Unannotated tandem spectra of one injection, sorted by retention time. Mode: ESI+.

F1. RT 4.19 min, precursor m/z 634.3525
86.095|0.089, 136.074|1.000, 137.078|0.114, 175.117|0.087, 193.095|0.061, 249.158|0.404, 250.162|0.064, 277.153|0.144, 334.175|0.162, 529.343|0.076

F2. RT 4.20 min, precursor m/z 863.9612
147.075|0.140, 201.122|0.106, 227.101|0.044, 244.128|1.000, 245.130|0.123, 299.134|0.046, 300.190|0.114, 337.221|0.068, 365.216|0.077, 655.338|0.050

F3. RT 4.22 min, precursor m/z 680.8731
70.065|0.053, 110.070|0.107, 189.085|0.068, 217.080|0.179, 229.153|1.000, 230.156|0.129, 251.148|0.067, 316.151|0.056, 494.232|0.050, 672.315|0.065

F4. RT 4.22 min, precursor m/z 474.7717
86.095|0.355, 132.101|0.093, 136.074|1.000, 137.077|0.111, 193.095|0.093, 215.139|0.092, 221.092|0.114, 243.136|0.114, 249.160|0.092, 334.174|0.206

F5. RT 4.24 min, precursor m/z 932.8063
120.079|0.211, 323.169|0.384, 392.191|0.538, 395.227|0.204, 410.202|0.350, 491.260|0.370, 526.266|0.211, 640.363|1.000, 641.362|0.431, 742.360|0.243

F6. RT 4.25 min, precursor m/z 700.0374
120.079|1.000, 217.132|0.308, 227.102|0.282, 245.127|0.156, 267.148|0.777, 268.152|0.182, 295.143|0.580, 326.169|0.158, 694.871|0.153, 695.373|0.152

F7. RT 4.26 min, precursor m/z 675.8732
120.079|0.423, 217.132|0.189, 227.102|0.281, 233.164|0.900, 245.126|0.226, 261.158|1.000, 262.162|0.189, 326.169|0.311, 351.201|0.181, 360.226|0.314

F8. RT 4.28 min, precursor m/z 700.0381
120.080|1.000, 199.107|0.141, 217.132|0.285, 227.101|0.273, 267.147|0.759, 268.153|0.163, 295.142|0.567, 296.145|0.142, 326.171|0.151, 694.871|0.158

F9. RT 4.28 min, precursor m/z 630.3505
70.065|0.082, 110.070|0.122, 187.106|0.299, 215.101|0.103, 229.153|1.000, 230.156|0.121, 251.149|0.132, 344.145|0.091, 458.184|0.115, 571.267|0.083

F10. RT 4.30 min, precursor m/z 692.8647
120.080|0.762, 227.101|0.256, 267.148|1.000, 268.151|0.210, 295.143|0.993, 296.146|0.210, 326.170|0.278, 351.201|0.187, 394.211|0.316, 676.363|0.420

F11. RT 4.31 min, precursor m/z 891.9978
136.074|0.602, 169.132|0.214, 181.096|0.395, 197.127|0.216, 292.128|1.000, 342.237|0.423, 421.170|0.762, 681.414|0.365, 681.917|0.256, 891.998|0.984

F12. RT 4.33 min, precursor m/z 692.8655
120.080|0.853, 227.102|0.302, 267.148|1.000, 268.151|0.209, 295.143|0.929, 296.146|0.191, 326.169|0.310, 351.201|0.196, 394.211|0.268, 676.363|0.402

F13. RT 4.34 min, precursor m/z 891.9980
136.074|0.658, 169.132|0.234, 181.096|0.395, 211.143|0.237, 292.128|1.000, 342.237|0.457, 421.171|0.624, 681.415|0.306, 681.917|0.238, 891.997|0.761

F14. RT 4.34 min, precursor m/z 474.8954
120.080|1.000, 121.083|0.177, 360.164|0.184, 360.664|0.103, 399.678|0.163, 400.178|0.206, 422.687|0.078, 423.187|0.079, 432.189|0.084, 473.210|0.413

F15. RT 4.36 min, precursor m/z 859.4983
169.132|0.773, 197.127|0.501, 230.112|0.778, 231.169|0.424, 258.107|0.891, 730.949|0.570, 731.450|0.506, 850.494|0.440, 850.995|0.487, 859.498|1.000

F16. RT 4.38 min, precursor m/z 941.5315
136.074|0.382, 181.096|0.241, 292.128|0.660, 421.170|0.536, 441.305|0.217, 730.374|0.185, 730.949|0.203, 825.950|0.181, 826.451|0.172, 941.532|1.000

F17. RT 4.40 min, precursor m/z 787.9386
110.069|0.048, 187.143|0.705, 188.146|0.091, 215.138|0.246, 217.081|0.049, 229.154|1.000, 230.156|0.142, 431.213|0.089, 607.317|0.055, 787.938|0.064

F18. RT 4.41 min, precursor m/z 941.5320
136.074|0.426, 181.096|0.265, 292.128|0.763, 421.170|0.605, 441.305|0.244, 730.374|0.195, 730.948|0.211, 825.948|0.188, 826.451|0.167, 941.532|1.000

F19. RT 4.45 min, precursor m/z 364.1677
103.053|0.194, 120.079|1.000, 121.082|0.085, 222.101|0.053, 262.121|0.055, 285.126|0.066, 317.138|0.068, 326.142|0.399, 341.148|0.047, 349.148|0.052

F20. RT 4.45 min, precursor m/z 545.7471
120.079|0.367, 335.156|0.201, 358.157|0.378, 399.677|1.000, 400.177|0.513, 413.675|0.354, 414.176|0.191, 422.680|0.257, 472.211|0.168, 545.746|0.324

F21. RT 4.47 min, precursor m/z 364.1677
103.054|0.196, 120.079|1.000, 121.083|0.065, 221.095|0.074, 222.100|0.055, 262.123|0.060, 275.126|0.086, 284.132|0.055, 317.137|0.065, 326.144|0.344

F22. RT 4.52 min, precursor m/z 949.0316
136.075|0.315, 169.133|0.286, 197.127|0.346, 231.170|0.298, 279.133|0.896, 307.128|1.000, 436.169|0.665, 441.305|0.439, 730.951|0.361, 949.032|0.947

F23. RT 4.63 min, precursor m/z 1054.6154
136.074|0.233, 227.174|0.323, 292.128|0.367, 390.237|0.185, 421.170|0.305, 441.305|0.292, 518.295|0.250, 647.337|0.599, 648.340|0.201, 1054.617|1.000

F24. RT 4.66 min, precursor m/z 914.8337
227.101|0.761, 326.170|0.454, 340.159|0.417, 453.244|0.539, 455.262|0.372, 475.220|0.920, 583.321|1.000, 584.324|0.356, 638.347|0.391, 653.359|0.715

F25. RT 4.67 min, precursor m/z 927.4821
173.129|0.395, 201.122|0.436, 226.118|0.688, 340.161|1.000, 453.241|0.834, 475.221|0.375, 860.443|0.443, 860.779|0.750, 861.112|0.496, 861.445|0.503

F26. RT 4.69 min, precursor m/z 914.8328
227.102|0.943, 326.169|0.506, 340.160|0.605, 453.245|0.711, 455.263|0.372, 475.219|0.982, 583.320|1.000, 584.325|0.400, 638.345|0.407, 653.357|0.854

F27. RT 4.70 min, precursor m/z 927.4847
201.122|0.593, 296.196|0.533, 300.190|0.842, 340.160|0.546, 453.244|0.440, 537.301|0.442, 638.348|0.354, 828.458|1.000, 828.961|0.930, 829.461|0.512

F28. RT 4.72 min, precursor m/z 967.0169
197.127|0.314, 227.101|0.654, 235.143|0.326, 296.195|0.369, 326.171|0.451, 340.159|0.333, 455.264|0.477, 475.220|0.881, 583.320|1.000, 638.346|0.497

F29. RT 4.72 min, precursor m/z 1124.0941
227.101|0.609, 231.096|0.271, 326.168|0.474, 455.262|0.324, 475.219|0.984, 583.319|1.000, 635.848|0.799, 636.352|0.556, 638.347|0.407, 1057.532|0.394

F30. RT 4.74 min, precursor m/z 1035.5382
120.079|0.247, 226.117|0.156, 323.171|0.441, 392.191|0.563, 395.227|0.220, 410.202|0.315, 491.258|0.304, 526.265|0.170, 640.363|1.000, 641.365|0.305

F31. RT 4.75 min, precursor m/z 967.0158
136.074|0.771, 169.133|0.802, 197.128|0.578, 227.101|0.697, 231.168|0.611, 299.208|0.495, 342.182|0.471, 475.220|0.613, 583.317|1.000, 638.348|0.442

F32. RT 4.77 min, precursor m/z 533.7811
120.079|1.000, 169.096|0.164, 180.101|0.567, 199.107|0.156, 217.132|0.400, 219.147|0.324, 227.101|0.439, 245.127|0.251, 247.144|0.201, 326.169|0.106

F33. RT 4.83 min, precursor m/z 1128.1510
233.164|0.270, 261.158|0.792, 374.242|0.698, 421.169|0.224, 441.304|0.355, 537.304|0.202, 665.360|0.210, 794.404|0.543, 795.410|0.231, 1128.149|1.000

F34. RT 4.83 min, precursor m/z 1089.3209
187.143|0.239, 323.170|0.290, 392.192|0.493, 395.226|0.147, 410.201|0.288, 491.257|0.309, 526.267|0.144, 640.363|1.000, 641.366|0.329, 673.333|0.134

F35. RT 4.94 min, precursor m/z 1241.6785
441.306|1.000, 649.321|0.721, 730.948|0.642, 734.369|0.724, 808.403|0.729, 864.448|0.977, 864.951|0.865, 921.487|0.632, 1131.571|0.805, 1151.688|0.938

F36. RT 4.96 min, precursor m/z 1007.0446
201.122|0.304, 227.102|0.714, 300.190|0.529, 326.169|0.409, 340.160|0.491, 453.244|0.312, 475.220|1.000, 583.321|0.893, 584.323|0.310, 638.349|0.386

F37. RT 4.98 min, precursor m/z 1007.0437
201.122|0.380, 227.101|0.772, 300.190|0.591, 326.169|0.457, 340.159|0.488, 453.241|0.340, 475.220|1.000, 583.321|0.882, 584.324|0.315, 638.347|0.406

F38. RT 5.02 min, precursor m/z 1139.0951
173.126|0.372, 201.122|0.190, 244.127|0.145, 302.171|0.176, 323.170|0.334, 392.192|0.342, 410.203|0.273, 491.259|0.325, 640.363|1.000, 641.365|0.346

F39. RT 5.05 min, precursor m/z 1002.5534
201.122|0.517, 227.101|0.754, 300.190|0.789, 326.169|0.441, 340.159|0.581, 342.179|0.441, 453.245|0.384, 457.265|1.000, 583.320|0.857, 638.349|0.406

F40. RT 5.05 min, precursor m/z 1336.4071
227.101|0.289, 326.168|0.344, 457.263|1.000, 458.266|0.217, 583.320|0.639, 584.323|0.192, 638.348|0.225, 1032.604|0.222, 1039.578|0.373, 1040.579|0.188

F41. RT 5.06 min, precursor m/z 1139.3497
173.127|0.321, 201.121|0.224, 244.127|0.218, 302.170|0.198, 323.172|0.282, 392.191|0.387, 410.202|0.238, 491.259|0.305, 640.363|1.000, 641.368|0.359

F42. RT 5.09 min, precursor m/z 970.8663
136.074|0.463, 169.132|0.458, 183.148|0.520, 211.143|0.538, 219.078|0.504, 231.169|1.000, 339.201|0.855, 410.239|0.448, 441.305|0.561, 656.304|0.587

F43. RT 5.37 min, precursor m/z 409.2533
281.130|0.039, 407.240|0.184, 409.253|1.000

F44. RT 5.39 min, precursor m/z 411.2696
281.149|0.015, 337.238|0.024, 409.253|0.134, 411.270|1.000

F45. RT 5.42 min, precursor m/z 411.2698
409.253|0.713, 411.270|1.000

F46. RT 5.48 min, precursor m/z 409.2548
147.114|0.035, 335.233|0.047, 353.248|0.089, 371.250|0.037, 407.240|0.067, 409.252|1.000

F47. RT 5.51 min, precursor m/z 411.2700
299.151|0.018, 351.176|0.025, 354.197|0.017, 409.254|0.375, 411.270|1.000

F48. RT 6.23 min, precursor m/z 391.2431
149.019|0.023, 391.245|1.000

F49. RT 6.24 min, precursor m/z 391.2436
149.011|0.028, 391.243|1.000

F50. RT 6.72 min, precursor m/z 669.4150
351.257|0.005, 669.416|1.000

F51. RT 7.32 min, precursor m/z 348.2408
112.028|0.631, 131.000|0.348, 149.010|0.422, 167.022|0.164, 223.048|0.379, 293.178|0.256, 311.187|1.000, 312.191|0.239, 329.199|0.738, 330.199|0.127

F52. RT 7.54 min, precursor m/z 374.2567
95.084|0.123, 112.027|0.155, 131.001|0.345, 149.011|0.400, 167.021|0.168, 263.237|0.120, 319.192|0.184, 337.204|1.000, 338.207|0.217, 355.213|0.149

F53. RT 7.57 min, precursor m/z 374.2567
95.085|0.112, 112.028|0.235, 131.001|0.361, 149.011|0.496, 167.022|0.224, 263.235|0.116, 319.193|0.195, 337.204|1.000, 338.208|0.223, 355.214|0.182

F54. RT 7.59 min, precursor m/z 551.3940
112.027|0.258, 149.012|0.379, 167.023|0.221, 197.118|0.381, 206.124|0.548, 243.143|0.469, 319.196|0.241, 337.203|1.000, 374.257|0.773, 374.759|0.472

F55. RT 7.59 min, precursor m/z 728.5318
197.119|0.039, 206.125|0.076, 243.142|0.070, 337.205|0.046, 374.256|0.358, 374.757|0.153, 375.258|0.054, 377.265|1.000, 378.267|0.137

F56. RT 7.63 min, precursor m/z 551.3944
131.000|0.143, 149.011|0.185, 197.118|0.259, 206.124|0.300, 243.142|0.137, 337.204|0.646, 338.209|0.141, 374.257|1.000, 374.759|0.544, 375.260|0.141

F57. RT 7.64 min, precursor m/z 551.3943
131.001|0.150, 149.011|0.243, 197.119|0.356, 206.123|0.290, 243.142|0.153, 319.194|0.148, 337.204|0.777, 338.207|0.164, 374.257|1.000, 374.759|0.578

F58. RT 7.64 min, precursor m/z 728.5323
197.119|0.067, 206.123|0.068, 243.142|0.060, 337.204|0.090, 374.257|0.903, 374.759|0.484, 375.260|0.135, 377.265|1.000, 378.269|0.161

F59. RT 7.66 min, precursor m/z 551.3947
131.000|0.177, 149.011|0.318, 197.119|0.411, 206.124|0.396, 243.143|0.162, 319.194|0.172, 337.204|0.973, 338.208|0.231, 374.257|1.000, 374.759|0.556

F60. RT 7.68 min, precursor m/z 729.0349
197.118|0.040, 337.206|0.044, 374.256|0.164, 374.759|0.075, 375.259|0.037, 377.265|1.000, 378.270|0.174

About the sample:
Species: Mus musculus
Mass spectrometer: impact
Sample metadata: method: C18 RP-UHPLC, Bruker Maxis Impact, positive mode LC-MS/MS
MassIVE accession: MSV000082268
